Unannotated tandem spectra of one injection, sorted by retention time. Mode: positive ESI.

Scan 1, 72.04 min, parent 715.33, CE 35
mz = { 696.29,553.31,697.47,635.44,455.33,293.12,616.26,338.09,515.42,393.45,625.31,333.18,682.38,670.06,617.21,274.96,548.70,652.19,653.49,227.00,389.12,552.48,628.99,634.75,467.12,339.06,421.13,606.15 };
rel = { 999,752,472,336,279,246,245,238,221,214,201,153,151,149,148,134,131,126,122,115,114,112,110,104,103,99,98,97 };

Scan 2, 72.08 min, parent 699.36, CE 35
mz = { 537.37,538.35,365.16,421.23,347.12 };
rel = { 999,158,106,56,54 };

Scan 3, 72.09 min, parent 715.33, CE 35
mz = { 696.33,553.46,697.42,321.09,451.59,518.03,634.34,682.80,671.54,576.08,617.59,463.36,346.81,396.82,479.50,285.40,653.93,669.23,616.57,574.52,635.88,640.99,455.58,461.47,567.16,539.08,670.42,554.29 };
rel = { 999,923,765,491,389,339,307,279,259,241,229,229,213,205,197,181,173,172,171,166,152,145,142,142,141,139,138,136 };

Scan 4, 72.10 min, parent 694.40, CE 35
mz = { 358.15,615.51,358.80,534.48,277.08,497.27,660.81,260.82,677.43,557.26 };
rel = { 999,896,203,164,57,27,25,23,23,20 };

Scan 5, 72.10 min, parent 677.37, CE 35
mz = { 661.49,581.20,662.65,643.43,660.82,352.37,558.24,211.18,644.31,383.08,592.65,419.31,576.26,481.20,365.18,589.21,503.56,609.34,384.80,569.48,436.23,381.34,525.39,527.89,454.65,228.97,529.48,310.01 };
rel = { 999,221,193,184,177,169,153,119,119,115,114,108,106,103,93,93,92,86,84,81,80,76,73,68,67,66,65,64 };

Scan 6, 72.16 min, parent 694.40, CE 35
mz = { 497.36,353.19,676.56,659.40,335.39,658.79,595.49,243.25,261.27,675.44,515.09,596.45,684.82,663.48,650.74,631.57,572.05,633.59,643.48,493.23,514.35,461.37,472.35,547.69,607.40,504.06,471.43,459.19 };
rel = { 999,797,677,585,301,205,161,136,131,113,82,80,79,72,71,67,57,56,55,48,47,46,43,43,42,42,41,40 };

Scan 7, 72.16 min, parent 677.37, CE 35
mz = { 659.47,335.37,579.28,635.32,641.58,667.71,441.46,661.91,514.08,623.65,628.22,342.21,380.70,590.96,487.41,584.35,495.23,660.79,353.34,503.28,602.62,255.05,615.67,394.27,644.73,607.51,658.46,397.03 };
rel = { 999,321,279,256,249,240,224,213,207,196,190,190,190,185,179,160,155,151,149,145,141,138,125,125,122,118,113,111 };

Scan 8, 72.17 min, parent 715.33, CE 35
mz = { 553.29,696.49,697.33,671.56,521.93,293.31,616.38,653.67,345.07,610.62,314.05,528.23,646.00,289.13,617.94,660.63,362.22,547.48,455.08,498.58,459.75,617.32,497.41,632.75,493.03,500.28,634.58,627.86 };
rel = { 999,574,568,361,357,346,337,313,279,260,245,243,229,207,186,185,178,175,171,167,166,163,156,149,142,133,129,129 };

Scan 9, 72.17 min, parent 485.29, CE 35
mz = { 467.38,395.52,358.09,381.15,439.06,379.11,311.13,468.56,418.23,180.96,214.96,222.25,385.27,257.30,443.84,356.35,476.16,309.42,427.50,411.27,297.32,428.13,353.02,465.00,283.16,289.51,155.04,341.15 };
rel = { 999,546,500,432,373,330,253,220,210,209,189,186,164,161,157,152,151,148,147,141,135,132,131,130,107,101,98,97 };

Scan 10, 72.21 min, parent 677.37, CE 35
mz = { 659.44,658.58,517.74,590.74,644.36,297.76,487.23,635.69,641.39,461.90,353.38,660.34,475.03,668.21,617.06,247.55,264.97,557.01,582.36,497.27,536.83,634.50,435.26,566.87,201.28,221.03,561.54,579.48 };
rel = { 999,644,427,262,254,206,205,199,193,176,158,154,148,148,145,141,123,121,118,117,115,105,104,104,104,101,101,100 };

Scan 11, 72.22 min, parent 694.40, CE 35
mz = { 498.03,677.42,353.79,597.47,663.19,664.16,676.25,354.42,659.32,595.45,515.73,607.39,497.07,365.41,596.51,568.70,625.29,563.38,631.10,567.39,261.23,479.65,349.39,319.33,660.38,443.80,299.40,648.70 };
rel = { 999,959,777,728,529,486,482,374,358,355,354,348,346,324,299,294,281,276,272,253,236,229,220,205,205,202,197,191 };

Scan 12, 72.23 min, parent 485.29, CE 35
mz = { 467.26,439.72,241.13,475.64,427.19,297.28,184.13,244.16,257.52,280.77,198.31,351.29,450.74,323.76,338.68,337.71,275.32,412.68,229.18,170.96,311.89,411.32,239.17,485.36,341.23,407.47,270.13,373.00 };
rel = { 999,363,284,253,232,215,194,187,187,181,174,154,140,133,129,128,125,123,113,108,105,105,100,92,86,81,77,75 };

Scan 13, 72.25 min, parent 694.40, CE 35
mz = { 676.70,353.19,659.17,497.23,675.68,596.36,576.02,663.37,479.44,348.54,514.97,549.24,593.57,532.80,461.33,608.38,510.05,617.40,438.53,452.23,260.67,501.44,633.32,482.46,648.05,630.38,422.89,303.02 };
rel = { 999,944,939,725,555,269,233,219,190,163,158,143,142,124,124,106,101,97,95,95,94,89,84,82,82,77,77,74 };

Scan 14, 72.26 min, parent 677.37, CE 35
mz = { 659.20,660.32,663.56,661.40,632.40,654.82,497.19,634.47,579.43,623.91,423.32,569.49,604.46,373.47,631.34,557.56,494.39,554.74,596.07,381.52,571.51,591.33,461.50,340.28,413.23,623.12,357.36,575.32 };
rel = { 999,363,187,182,179,156,150,130,127,127,124,110,106,88,88,82,82,82,81,81,79,77,76,76,72,72,70,70 };

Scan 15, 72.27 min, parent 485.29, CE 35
mz = { 467.22,288.44,415.47,452.89,313.29,367.31,448.37,404.38,395.95,180.24,428.34,384.53,182.94,385.26,455.40,229.54,476.41,226.20,186.15,339.15,427.16,357.30,442.03,351.16,141.02,349.29,142.61,331.28 };
rel = { 999,287,273,244,237,235,235,227,224,193,187,173,165,162,162,156,151,149,131,122,114,106,103,101,100,96,94,91 };

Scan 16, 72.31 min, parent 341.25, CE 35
mz = { 325.28,307.16 };
rel = { 999,37 };

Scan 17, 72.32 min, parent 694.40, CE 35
mz = { 676.83,597.53,677.73,664.37,673.48,556.23,679.76,365.44,663.06,657.74,515.71,598.45,477.42,636.19,641.55,498.45,633.53,653.46,565.54,660.35,411.22,487.61,648.40,461.33,475.47,327.14,669.56,577.41 };
rel = { 999,502,432,386,321,253,248,245,240,231,213,196,184,169,164,162,161,160,159,143,119,111,110,103,102,99,91,86 };

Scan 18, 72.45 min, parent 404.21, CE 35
mz = { 386.99,355.20,341.13,337.10 };
rel = { 999,158,47,30 };

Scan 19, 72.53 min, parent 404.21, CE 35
mz = { 387.19,386.57,355.03,369.19,394.77,337.17 };
rel = { 999,306,51,50,30,28 };

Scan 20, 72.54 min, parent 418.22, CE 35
mz = { 387.06,281.10,369.19,267.01 };
rel = { 999,80,66,41 };

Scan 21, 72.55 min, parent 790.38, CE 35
mz = { 772.26,771.32,462.35,725.38,628.32,753.93,346.32,691.77,758.31,576.54,692.58,744.09,562.82,726.42,646.22,401.10,686.66,632.38,404.33,378.11,398.54,708.89,546.29,407.35,336.18,421.78,525.35,669.20 };
rel = { 999,975,691,636,585,377,311,302,280,268,267,265,265,245,185,174,167,167,163,156,146,145,145,139,131,128,126,126 };

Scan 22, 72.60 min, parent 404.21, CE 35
mz = { 387.00,369.19 };
rel = { 999,27 };

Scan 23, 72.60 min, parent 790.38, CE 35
mz = { 772.30,771.24,404.07,387.35,753.29,726.45,725.49,728.02,627.41,773.26,698.68,711.07,717.68,626.00,610.31,628.61,692.38,691.53,667.40,465.82,379.33,709.83,620.15,657.33,546.35,539.31,423.44,467.06 };
rel = { 999,770,541,333,296,231,200,189,189,156,136,124,113,113,102,95,84,81,74,73,73,72,63,63,58,56,42,42 };

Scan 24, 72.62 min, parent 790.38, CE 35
mz = { 773.15,767.35,629.58,568.27,770.30,677.80,459.29,755.36,325.14,731.41,670.86,628.44,693.07,489.50,703.19,728.34,587.41,772.12,482.34,651.27,747.59,565.49,308.11,619.12,423.39,451.09,443.32,625.28 };
rel = { 999,464,373,260,238,231,223,219,218,207,205,173,168,166,154,153,153,142,140,140,120,111,109,109,108,102,101,96 };

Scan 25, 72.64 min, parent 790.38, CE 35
mz = { 772.33,771.49,754.24,692.53,770.63,639.20,753.12,403.37,387.32,725.55,703.53,589.49,464.28,628.07,673.31,610.78,662.76,731.55,711.32,719.36,762.03,733.66,649.35,745.19,513.44,327.33,736.29,627.40 };
rel = { 999,664,453,404,329,297,280,276,276,273,271,266,206,178,176,171,169,166,157,153,148,144,141,115,108,98,97,94 };

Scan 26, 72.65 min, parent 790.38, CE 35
mz = { 773.51,726.94,763.86,675.30,758.41,497.37,639.77,745.40,235.24,628.59,608.68,457.37,755.60,299.20,701.93,388.11,790.08,748.41,579.47,712.29,693.60,641.76,640.40,592.16,379.05,727.70,687.11,772.31 };
rel = { 999,582,366,256,249,195,188,184,174,174,148,140,131,125,124,120,120,116,108,106,96,93,84,84,82,82,81,76 };

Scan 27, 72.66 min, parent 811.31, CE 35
mz = { 792.31,793.34,482.97,712.06,753.27,779.32,632.19,551.23,692.28,802.53,713.46,667.47,425.35,664.48,515.10,776.55,725.46,738.11,720.65,749.17,652.51,505.35,783.76,522.41,661.69,584.96,651.37,746.47 };
rel = { 999,839,448,381,324,268,253,252,248,247,229,223,222,221,213,207,206,199,197,195,179,171,153,150,145,138,135,133 };

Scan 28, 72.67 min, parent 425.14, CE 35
mz = { 304.29,406.67,407.39,365.26,393.31,337.09,415.29,379.25,327.40,267.31,249.05,425.27,252.13,389.06,307.44,175.19,408.16,395.25,260.19,294.23,237.42,293.05,350.87,349.41,279.29,331.59,410.36,346.44 };
rel = { 999,628,401,253,248,209,205,145,125,113,108,107,106,104,102,101,88,81,79,73,73,73,73,72,71,60,59,55 };

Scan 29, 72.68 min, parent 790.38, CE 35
mz = { 773.59,761.70,629.47,764.57,716.44,557.38,610.11,504.98,343.35,423.26,533.42,693.47,772.45,500.19,627.44,558.95,726.55,671.38,518.41,482.03,748.68,517.27,753.55,548.86,228.26,404.83,626.38,450.26 };
rel = { 999,727,485,432,316,274,272,242,218,214,207,207,190,170,164,159,142,141,134,132,106,105,105,103,103,103,100,97 };

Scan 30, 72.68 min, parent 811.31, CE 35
mz = { 793.39,792.30,713.08,425.49,663.28,764.46,649.55,585.24,648.90,589.39,435.32,622.53,779.82,381.24,319.99,674.12,424.83,343.92,432.50,736.36,311.19,669.15,687.99,491.78,531.20,690.96,406.34,757.65 };
rel = { 999,687,300,273,216,214,205,182,174,156,154,147,145,141,128,127,125,117,104,96,95,95,92,82,82,82,80,78 };

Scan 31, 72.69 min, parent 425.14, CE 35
mz = { 304.47,407.34,406.35,365.28,184.03,396.34,267.01,123.00,321.28,395.22,205.51,305.35,376.35,361.46,380.09,277.05,217.44,393.15,183.19,233.04,145.03,213.00,384.65,336.31,239.02,155.95,181.29,416.26 };
rel = { 999,706,698,408,385,285,202,167,148,127,122,117,116,110,110,107,105,103,102,94,90,84,84,82,81,80,80,78 };

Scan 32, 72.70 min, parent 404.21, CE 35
mz = { 387.97 };
rel = { 999 };

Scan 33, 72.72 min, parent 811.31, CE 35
mz = { 793.60,792.75,757.72,425.39,569.44,651.40,507.22,521.29,782.23,713.08,451.11,499.43,574.36,711.21,657.80,719.91,397.35,510.70,752.22,366.24,572.74,483.19,613.47,434.37,680.60,682.32,773.33,783.60 };
rel = { 999,991,330,326,310,284,213,207,197,187,172,168,123,119,114,114,103,99,94,85,84,82,81,77,77,77,73,71 };

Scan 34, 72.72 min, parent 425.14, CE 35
mz = { 304.38,407.26,406.29,305.28,332.95,393.41,184.06,354.51,359.34,376.22,365.25,414.71,335.34,364.12,209.17,380.52,245.40,295.23,388.40,353.36,367.49,237.28,379.03,395.44,350.63,267.44,275.14,180.79 };
rel = { 999,730,714,412,396,377,367,272,259,255,245,242,210,192,179,167,128,111,108,107,103,103,96,94,85,83,74,74 };

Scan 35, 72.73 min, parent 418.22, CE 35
mz = { 387.06,281.08,369.20,267.02,263.08 };
rel = { 999,70,69,29,23 };

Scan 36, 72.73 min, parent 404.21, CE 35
mz = { 388.12,387.31,356.27 };
rel = { 999,162,24 };

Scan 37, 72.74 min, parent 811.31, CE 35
mz = { 793.38,794.01,794.72,649.48,453.26,775.60,696.65,650.24,689.32,623.54,711.85,644.49,425.58,656.49,622.46,670.18,621.29,781.48,777.44,371.46,614.34,776.45,753.58,766.55,571.21,502.38,536.71,511.24 };
rel = { 999,785,625,602,394,322,322,307,276,267,259,253,247,246,238,235,194,176,167,164,161,158,154,154,144,126,122,120 };

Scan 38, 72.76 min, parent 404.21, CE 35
mz = { 388.05,387.27,369.18 };
rel = { 999,155,21 };

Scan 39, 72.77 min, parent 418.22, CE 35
mz = { 387.07,281.14,369.14,266.98,263.05 };
rel = { 999,70,52,35,29 };

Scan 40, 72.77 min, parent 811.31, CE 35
mz = { 794.34,793.56,487.44,795.27,650.22,449.23,467.23,775.47,594.39,713.70,574.95,781.31,720.52,623.59,691.21,652.04,752.02,661.77,774.27,435.44,572.24,776.35,331.77,488.38,399.34,763.44,432.43,653.65 };
rel = { 999,747,386,324,269,203,197,195,194,165,159,155,149,144,128,118,115,110,107,99,99,95,87,85,82,80,78,78 };

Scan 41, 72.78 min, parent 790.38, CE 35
mz = { 774.23,773.39,756.45,746.04,666.98,727.62,629.62,339.04,482.45,734.27,759.54,678.27,745.33,692.46,379.29,585.90,591.28,689.54,514.35,742.39,768.47,659.72,588.52,369.28,630.39,744.15,712.32,599.91 };
rel = { 999,409,308,261,230,209,204,199,195,170,161,157,153,152,151,145,144,139,135,134,130,125,108,105,103,95,90,88 };

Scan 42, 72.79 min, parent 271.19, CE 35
mz = { 253.06,225.17,235.27,243.15,193.08,229.99,129.02,229.06,156.82,254.18,271.21,197.09,146.92,97.04,177.00,140.91,227.98,118.92,108.98,149.02,122.96,136.94,76.88,94.97,142.87,160.85,171.07 };
rel = { 999,140,69,66,65,63,58,49,47,45,42,41,40,37,37,34,31,28,27,27,26,26,25,23,23,23,21 };

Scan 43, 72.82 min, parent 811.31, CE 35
mz = { 793.40,775.33,788.71,780.15,714.59,677.97,776.27,639.15,343.27,631.54,555.22,752.67,692.15,393.43,713.54,641.21,751.24,591.32,680.26,757.24,691.28,586.30,592.41,517.57,405.26,650.34,505.37,766.90 };
rel = { 999,934,915,796,760,742,715,631,539,487,479,446,440,434,410,353,352,319,298,287,265,259,243,219,210,205,204,175 };

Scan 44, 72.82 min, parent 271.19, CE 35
mz = { 253.06,271.19,146.97,110.95,193.10,235.19,156.99,225.08,210.98,243.20,143.10,165.32,187.04,239.36,94.96,76.61,199.09,248.03,241.12,130.13,183.05,90.88,222.95,96.91,180.96,170.80,99.93,129.03 };
rel = { 999,120,101,100,99,95,87,82,68,56,56,52,50,45,45,44,41,40,37,36,31,30,30,28,27,27,26,26 };

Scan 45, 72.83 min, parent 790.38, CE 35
mz = { 773.80,694.39,629.47,577.81,734.18,661.39,672.34,770.12,264.95,755.26,716.48,630.12,757.46,595.17,649.57,710.46,639.07,753.55,751.37,708.56,657.18,758.31,774.60,642.38,772.57,367.01,319.04,765.13 };
rel = { 999,978,907,861,719,715,711,620,532,526,493,476,475,458,442,419,416,399,385,373,348,348,339,325,325,308,295,294 };

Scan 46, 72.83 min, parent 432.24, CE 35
mz = { 387.07,281.10,369.18,414.25,267.04,263.06,413.31 };
rel = { 999,104,73,49,41,37,24 };

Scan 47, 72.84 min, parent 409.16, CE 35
mz = { 289.17,390.40,391.35,359.47,379.41,229.06,349.26,362.35,399.31,229.74,327.73,351.39,373.13,254.99,225.17,357.81,377.06,251.94,360.69,350.36,331.77,144.82,290.43,392.30,387.12,269.21,184.10,194.98 };
rel = { 999,966,671,195,115,96,91,78,71,67,59,56,56,54,54,41,40,40,39,39,38,38,37,35,33,27,27,27 };

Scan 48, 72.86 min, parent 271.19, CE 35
mz = { 253.07,224.94,193.11,171.16,243.09,235.12,157.01,226.99,210.98,229.19,234.28,136.98,128.96,146.99,108.98,143.07,217.13,155.04,213.02,242.46,160.66,182.92,134.97,175.04,96.99,254.01,159.12,225.77 };
rel = { 999,162,80,77,74,60,58,50,48,39,38,38,36,35,35,34,31,29,27,27,26,26,24,24,24,21,21,20 };

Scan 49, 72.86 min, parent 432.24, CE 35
mz = { 387.12,280.94,369.14,414.25,267.12,263.18,334.35,260.24,413.16,241.39 };
rel = { 999,109,86,74,48,35,31,29,26,21 };

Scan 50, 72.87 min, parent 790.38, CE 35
mz = { 774.23,629.42,630.18,588.42,716.66,653.34,483.71,249.17,626.77,762.23,586.76,350.32,756.33,550.50,619.22,467.29,549.21,576.28,621.54,363.29,668.59,703.53,575.45,746.25,706.63,694.72,630.79,728.48 };
rel = { 999,206,183,170,156,144,141,131,124,112,112,98,97,94,92,86,84,79,74,68,65,58,58,52,51,48,46,42 };

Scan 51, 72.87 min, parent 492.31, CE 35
mz = { 184.01,474.37 };
rel = { 999,532 };

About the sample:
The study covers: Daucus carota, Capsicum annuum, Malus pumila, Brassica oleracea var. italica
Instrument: LTQ-FT (Thermo Fisher Scientific)
Run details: organism: Brassica oleracea var. italica; isolate: KDRI2022_SE62_KP002; tissue: stalk and floret
Data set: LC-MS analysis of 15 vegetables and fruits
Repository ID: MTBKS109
